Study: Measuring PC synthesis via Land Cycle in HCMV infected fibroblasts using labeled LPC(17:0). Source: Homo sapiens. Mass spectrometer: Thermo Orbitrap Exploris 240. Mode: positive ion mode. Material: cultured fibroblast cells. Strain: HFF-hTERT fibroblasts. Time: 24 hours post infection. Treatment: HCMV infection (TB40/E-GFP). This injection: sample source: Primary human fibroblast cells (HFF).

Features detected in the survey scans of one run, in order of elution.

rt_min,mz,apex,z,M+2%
7.18,1517.1374,7.5e5,-,-
7.18,848.5393,7.0e5,-,-
7.18,493.4081,6.4e5,-,-
7.18,843.6312,4.8e5,-,-
7.18,903.5960,4.8e5,-,-
7.18,1540.1311,4.5e5,1,-
7.18,546.4856,3.2e5,-,-
7.20,922.6287,3.1e5,-,-
7.21,729.5258,5.2e5,-,-
7.21,550.6279,3.7e5,-,-
7.22,1335.8527,6.9e5,1,-
7.22,1357.8346,6.7e5,-,-
7.22,760.2207,6.2e5,-,-
7.22,726.5046,5.4e5,-,-
7.22,1524.0995,2.8e5,-,-
7.23,1604.1002,4.1e5,-,-
7.24,540.5349,5.4e5,-,-
7.24,730.5731,5.1e5,-,-
7.24,1532.0760,4.4e5,-,-
7.24,867.6582,3.8e5,-,-
7.24,826.5962,2.5e5,-,-
7.24,394.3469,2.4e5,-,-
7.24,404.2067,2.3e5,-,-
7.25,1556.0875,7.1e5,1,74
7.25,967.6335,6.9e5,-,-
7.25,1578.0708,6.2e5,1,-
7.25,698.5122,4.6e5,-,-
7.25,520.3629,3.9e5,-,-
7.25,1512.1017,3.8e5,-,-
7.25,624.2360,3.7e5,-,-
7.25,478.3892,3.6e5,-,-
7.26,1580.1020,7.6e5,1,93
7.26,503.1072,7.2e5,-,-
7.27,804.6124,5.5e5,-,-
7.27,519.1384,5.2e5,-,-
7.27,1602.0888,5.0e5,-,-
7.27,1600.0585,4.6e5,-,-
7.28,696.4939,4.1e5,-,-
7.28,1289.8459,3.7e5,-,-
7.29,874.5532,3.7e5,-,-
7.30,750.5829,7.4e5,-,-
7.30,728.6040,7.1e5,1,-
7.30,1603.0896,6.8e5,-,-
7.30,526.2925,4.7e5,-,-
7.30,441.2245,3.7e5,-,-
7.30,968.6356,3.0e5,-,-
7.31,859.6043,7.2e5,-,-
7.31,789.5485,5.0e5,-,-
7.31,752.5191,5.0e5,-,-
7.31,776.5973,3.5e5,-,-
7.31,687.2006,3.4e5,-,-
7.32,891.6800,7.9e5,-,-
7.32,1128.7383,6.2e5,-,-
7.32,779.5412,5.8e5,-,-
7.32,612.1824,3.4e5,-,-
7.32,419.3152,2.9e5,-,-
7.33,1251.8305,7.7e5,1,-
7.33,399.1778,6.7e5,-,-
7.33,615.5387,6.5e5,-,-
7.33,788.5970,5.8e5,-,-
7.34,862.5566,5.3e5,1,-
7.34,738.5390,4.4e5,-,-
7.34,671.6010,4.4e5,-,-
7.34,816.6072,4.1e5,-,-
7.35,502.2927,5.7e5,-,-
7.35,579.4026,4.0e5,-,-
7.35,832.2404,3.5e5,-,-
7.36,1277.8456,5.7e5,-,-
7.36,1560.0634,4.8e5,-,-
7.36,807.6370,4.7e5,-,-
7.37,740.5575,6.4e5,1,-
7.37,856.5835,5.6e5,-,-
7.37,585.4831,5.2e5,-,-
7.37,818.5675,3.8e5,-,-
7.37,413.2659,3.4e5,-,-
7.38,541.4458,5.8e5,-,-
7.39,610.1840,7.8e5,-,-
7.39,1539.0829,5.7e5,-,-
7.41,686.2008,5.8e5,-,-
7.42,1518.1450,7.8e5,-,-
7.43,1098.0141,7.8e5,-,-
7.46,819.6600,6.7e5,-,-
7.49,1559.1187,7.5e5,-,-
7.51,759.2229,7.2e5,-,-
7.53,796.0772,7.9e5,-,-
7.53,731.5792,7.3e5,-,-
7.54,811.6372,7.5e5,-,-
7.54,478.3161,6.2e5,-,-
7.56,825.5582,6.5e5,-,-
7.58,1561.1186,6.9e5,-,-
7.61,824.5575,7.6e5,-,-
7.61,840.5751,7.5e5,1,-
7.61,809.0849,7.5e5,-,-
7.61,807.5725,5.4e5,-,-
7.61,856.5829,5.3e5,-,-
7.62,771.6371,7.2e5,1,-
7.62,756.5907,7.0e5,-,-
7.62,1544.1047,6.2e5,-,-
7.62,848.6168,6.2e5,-,-
7.62,707.5423,5.5e5,-,-
7.62,799.5434,4.9e5,-,-
7.62,832.2394,4.8e5,-,-
7.63,1563.1235,4.2e5,-,-
7.64,780.5907,4.4e5,-,-
7.65,392.2879,7.7e5,-,-
7.65,818.5684,5.7e5,-,-
7.65,338.3418,5.5e5,-,-
7.65,419.3156,3.8e5,-,-
7.65,806.5059,3.7e5,-,-
7.66,624.2363,4.5e5,-,-
7.67,605.5498,1.9e5,-,-
7.68,864.5713,6.3e5,1,-
7.68,970.7178,6.2e5,1,-
7.68,821.5887,5.4e5,-,-
7.68,563.4283,4.2e5,-,-
7.68,413.2663,3.7e5,-,-
7.68,778.5362,3.0e5,-,-
7.68,480.3084,2.1e5,-,-
7.69,552.5346,7.8e5,1,-
7.69,839.5632,3.6e5,-,-
7.69,850.5557,3.3e5,-,-
7.69,806.6056,2.6e5,-,-
7.70,653.6558,3.9e5,-,-
7.70,1361.8620,3.9e5,-,-
7.70,591.5344,3.4e5,-,-
7.70,654.6522,3.3e5,-,-
7.70,731.6066,2.7e5,-,-
7.70,866.5407,1.8e5,-,-
7.71,837.5473,4.1e5,-,-
7.72,743.5755,3.6e5,-,-
7.72,723.5994,2.9e5,-,-
7.73,818.5913,4.7e5,-,-
7.73,859.6020,4.6e5,-,-
7.73,765.5624,4.4e5,-,-
7.73,770.5079,3.5e5,-,-
7.73,815.5610,3.3e5,-,-
7.73,1512.1331,2.8e5,-,-
7.73,1488.1374,2.6e5,1,-
7.73,819.6377,2.0e5,-,-
7.73,1450.0604,1.9e5,-,-
7.73,887.6348,1.7e5,-,-
7.74,1495.0927,3.7e5,1,70
7.74,849.6194,2.1e5,-,-
7.75,746.5088,7.1e5,1,-
7.75,561.5238,5.6e5,1,-
7.75,1426.0606,3.5e5,-,-
7.75,740.4964,2.3e5,-,-
7.75,634.5042,2.3e5,-,-
7.75,1477.1409,2.2e5,-,-
7.75,1510.1155,1.9e5,-,-
7.75,305.1386,1.8e5,-,-
7.75,251.1640,1.4e5,-,-
7.76,1428.0757,5.7e5,1,-
7.76,781.6189,5.7e5,-,-
7.76,803.6634,4.0e5,1,-
7.76,569.3816,4.0e5,-,-
7.76,1235.9088,3.9e5,1,-
7.76,958.7192,3.3e5,1,-
7.76,980.7015,2.5e5,-,-
7.76,437.2730,2.3e5,-,-
7.76,789.5471,2.1e5,-,-
7.76,699.2550,1.8e5,-,-
7.77,1182.7655,7.9e5,1,37
7.77,767.5761,4.2e5,-,-
7.77,756.6350,3.4e5,-,-
7.77,1472.1060,3.4e5,-,-
7.77,718.5368,2.6e5,1,-
7.77,625.2368,2.1e5,-,-
7.78,1200.7758,5.0e5,1,-
7.78,778.6154,4.8e5,1,-
7.78,641.5460,3.7e5,-,-
7.78,1116.7771,3.0e5,1,-
7.78,658.5879,2.2e5,-,-
7.78,423.2141,2.1e5,-,-
7.78,804.5766,2.0e5,-,-
7.78,395.2260,2.0e5,-,-
7.78,381.1675,1.4e5,-,-
7.78,1226.7752,1.3e5,-,-
7.78,429.0888,1.2e5,-,-
7.79,819.5958,2.8e5,-,-
7.79,1172.7434,2.6e5,1,-
7.79,1454.0934,2.4e5,1,-
7.79,802.5761,2.2e5,-,-
7.79,835.5279,1.6e5,-,-
7.80,823.6018,5.1e5,-,-
7.80,742.5366,3.8e5,-,-
7.80,635.4646,2.9e5,-,-
7.80,781.5545,2.3e5,-,-
7.80,886.6317,2.2e5,-,-
7.81,550.2174,1.7e5,-,-
7.82,822.6578,4.2e5,-,-
7.82,502.2928,2.4e5,-,-
7.82,636.5920,2.2e5,-,-
7.83,489.2248,2.5e5,-,-
7.83,484.3839,1.4e5,-,-
7.84,1194.8191,5.3e5,1,-
7.84,772.5242,4.2e5,1,-
7.84,902.5859,3.2e5,-,-
7.85,818.6028,7.5e5,-,-
7.85,782.6499,7.3e5,1,-
7.85,804.6317,6.9e5,1,-
7.85,835.6679,6.3e5,1,-
7.85,823.6669,5.5e5,1,-
7.85,441.2248,4.5e5,-,-
7.85,820.5230,4.0e5,-,-
7.85,852.5701,3.0e5,-,-
7.85,866.5875,2.6e5,1,-
7.85,834.5253,2.5e5,-,-
7.85,568.5660,2.3e5,-,-
7.85,359.2046,1.9e5,-,-
7.85,521.3668,1.3e5,-,-
7.86,796.5227,5.2e5,1,-
7.86,554.5503,4.5e5,-,-
7.86,1504.1100,3.3e5,-,-
7.86,1110.7883,2.5e5,-,-
7.86,601.5219,2.5e5,-,-
7.86,450.3576,2.0e5,-,-
7.86,869.6081,1.6e5,-,-
7.87,1547.1196,2.1e5,-,-
7.88,607.4334,6.7e5,-,-
7.88,831.6944,2.4e5,-,-
7.88,1132.7691,1.6e5,-,-
7.89,569.4776,5.6e5,-,-
7.89,600.5197,5.3e5,-,-
7.89,1564.1511,5.0e5,-,-
7.89,1520.1039,4.0e5,-,-
7.89,1182.7844,3.8e5,-,-
7.89,668.5824,3.6e5,-,-
7.89,814.5331,3.6e5,-,-
7.89,1161.8060,3.2e5,-,-
7.89,1154.9746,3.1e5,-,-
7.89,853.6790,2.9e5,-,-
7.89,704.5790,2.3e5,-,-
7.89,611.5398,1.9e5,-,-
7.90,1521.1064,7.4e5,1,108
7.90,784.6204,6.4e5,-,-
7.90,570.4806,3.4e5,-,-
7.90,1474.1217,3.1e5,1,-
7.90,871.6905,3.0e5,-,-
7.91,1356.9086,7.5e5,1,-
7.91,851.6354,3.1e5,-,-
7.92,1580.1620,6.7e5,-,-
7.92,588.5313,5.4e5,-,-
7.92,531.4444,4.0e5,-,-
7.92,1379.0685,3.8e5,-,-
7.92,1548.1352,3.8e5,-,-
7.92,799.6320,3.3e5,-,-
7.93,802.5753,4.8e5,-,-
7.94,968.7013,6.2e5,1,-
7.94,1144.7700,6.1e5,1,-
7.94,667.6709,6.0e5,1,-
7.94,888.6479,5.4e5,1,-
7.94,1582.1710,4.9e5,-,-
7.94,1551.1408,4.6e5,-,-
7.95,1122.7881,4.9e5,1,-
7.95,1162.8583,2.9e5,-,-
7.95,1578.1528,2.8e5,-,-
7.96,663.6115,7.7e5,-,-
7.96,850.6318,7.4e5,-,-
7.96,801.0667,4.2e5,-,-
7.96,1387.8739,3.9e5,1,-
7.96,1365.8992,3.9e5,-,-
7.96,1183.8806,3.8e5,-,-
7.96,790.0750,3.2e5,-,-
7.96,1584.1871,2.7e5,-,-
7.97,563.4644,5.8e5,-,-
7.97,861.6172,4.4e5,-,-
7.97,785.6260,3.7e5,-,-
7.97,818.5931,3.3e5,-,-
7.98,1148.8026,6.7e5,1,-
7.98,1073.8545,4.3e5,-,-
7.98,285.2981,4.2e5,-,-
7.98,872.5680,3.5e5,-,-
7.98,822.1249,2.5e5,-,-
7.99,830.6473,4.5e5,1,-
7.99,520.3631,3.8e5,-,-
7.99,759.6086,3.4e5,-,-
7.99,763.7284,3.3e5,-,-
8.00,831.6954,5.2e5,1,-
8.00,868.5565,3.8e5,-,-
8.00,744.5533,2.3e5,-,-
8.00,870.6226,1.9e5,-,-
8.01,523.5195,4.4e5,-,-
8.01,809.6492,4.3e5,-,-
8.01,762.5288,2.2e5,-,-
8.02,895.5766,6.6e5,1,-
8.02,824.1076,3.8e5,-,-
8.02,419.3156,3.0e5,-,-
8.02,466.2588,2.8e5,-,-
8.02,419.2625,2.1e5,-,-
8.02,837.5465,2.1e5,-,-
8.03,812.5437,7.2e5,-,-
8.03,761.6226,3.7e5,-,-
8.03,792.5654,3.3e5,-,-
8.03,828.6918,3.1e5,-,-
8.03,940.5569,3.0e5,-,-
8.03,562.4100,2.7e5,-,-
8.03,550.3525,2.0e5,-,-
8.03,448.2693,1.2e5,-,-
8.04,852.5875,1.7e5,-,-
8.04,569.3669,1.1e5,-,-
8.05,796.6665,5.9e5,1,-
8.05,742.5737,3.7e5,1,-
8.05,574.5557,2.7e5,-,-
8.05,592.5657,2.4e5,-,-
8.05,564.4314,1.9e5,-,-
8.05,921.5916,1.8e5,-,-
8.05,832.5832,1.6e5,-,-
8.05,546.3594,1.2e5,-,-
8.05,536.4002,1.1e5,-,-
8.05,607.4333,1.1e5,-,-
8.05,884.5346,1.0e5,-,-
8.07,904.6000,4.7e5,1,-
8.07,634.5407,2.8e5,-,-
8.07,817.5518,2.6e5,-,-
8.07,532.4398,2.4e5,-,-
8.07,536.1653,2.1e5,-,-
8.07,515.4128,2.0e5,-,-
8.07,948.7336,1.8e5,-,-
8.07,828.5472,1.7e5,-,-
8.07,707.5420,1.5e5,-,-
8.07,756.5530,1.3e5,-,-
8.08,718.6346,2.0e5,1,-
8.08,640.4993,1.2e5,-,-
8.08,894.5722,1.2e5,-,-
8.08,393.2912,9.8e4,-,-
8.09,798.5383,5.3e5,-,-
8.09,766.6569,3.6e5,-,-
8.09,654.6032,2.1e5,-,-
8.09,617.5132,1.4e5,-,-
8.09,850.5569,1.1e5,-,-
8.10,823.6395,5.6e5,-,-
8.10,816.5487,3.9e5,-,-
8.10,859.6673,2.2e5,-,-
8.10,712.6254,1.7e5,-,-
8.10,339.2894,1.5e5,-,-
8.10,1020.7316,1.2e5,-,-
8.10,635.5436,1.2e5,-,-
8.10,763.5307,1.2e5,-,-
8.10,613.5564,9.3e4,-,-
8.11,549.4877,5.4e5,1,-
8.11,726.5405,2.5e5,-,-
8.11,590.5484,1.5e5,-,-
8.11,792.5924,1.3e5,-,-
8.11,464.3731,9.0e4,-,-
8.11,744.1706,8.5e4,-,-
8.11,567.4985,6.5e4,-,-
8.11,447.3471,6.4e4,-,-
8.12,704.5581,5.9e5,1,-
8.12,839.5628,1.8e5,-,-
8.12,996.7315,1.4e5,-,-
8.12,490.2284,1.3e5,-,-
8.12,311.2581,1.2e5,-,-
8.12,469.2195,8.2e4,-,-
8.13,268.2999,2.6e5,-,-
8.13,618.5820,2.2e5,-,-
8.13,975.7536,1.3e5,-,-
8.13,892.6035,1.1e5,-,-
8.13,862.5707,1.1e5,-,-
8.13,299.0618,1.1e5,-,-
8.13,425.1740,1.1e5,-,-
8.13,453.2247,9.7e4,-,-
8.13,605.4541,9.1e4,-,-
8.13,784.5098,8.7e4,-,-
8.14,982.7154,2.7e5,1,-
8.14,313.2738,2.4e5,-,-
8.14,600.5713,2.3e5,-,-
8.14,1186.7925,1.9e5,-,-
8.14,646.6133,1.4e5,-,-
8.14,616.4629,9.5e4,-,-
8.14,728.6027,7.6e4,-,-
8.15,1202.7935,4.3e5,1,22
8.15,960.7341,3.2e5,1,-
8.15,1226.7721,2.4e5,1,-
8.15,1118.7910,2.0e5,1,-
8.15,706.5740,1.9e5,-,-
8.15,1237.9242,1.9e5,1,-
8.15,1174.7584,1.7e5,-,-
8.16,1153.8290,7.8e5,1,35
8.16,852.6470,6.6e5,-,-
8.16,1183.7834,1.4e5,-,-
8.16,886.6298,1.2e5,-,-
8.16,1201.7948,9.7e4,-,-
8.17,802.5749,5.8e5,1,-
8.17,827.6887,1.9e5,-,-
8.17,775.6651,1.4e5,-,-
8.17,847.6663,1.3e5,-,-
8.17,498.3998,1.1e5,-,-
8.18,799.5427,2.3e5,-,-
8.18,658.5408,1.2e5,-,-
8.19,616.4995,1.7e5,-,-
8.19,842.5250,1.2e5,-,-
8.19,824.5529,1.2e5,-,-
8.20,774.5389,5.9e5,1,-
8.20,1413.0059,5.3e5,-,-
8.20,682.6826,5.2e5,1,-
8.20,581.5611,4.2e5,-,-
8.20,694.4963,2.5e5,-,-
8.20,986.7498,2.3e5,-,-
8.20,668.6672,1.9e5,-,-
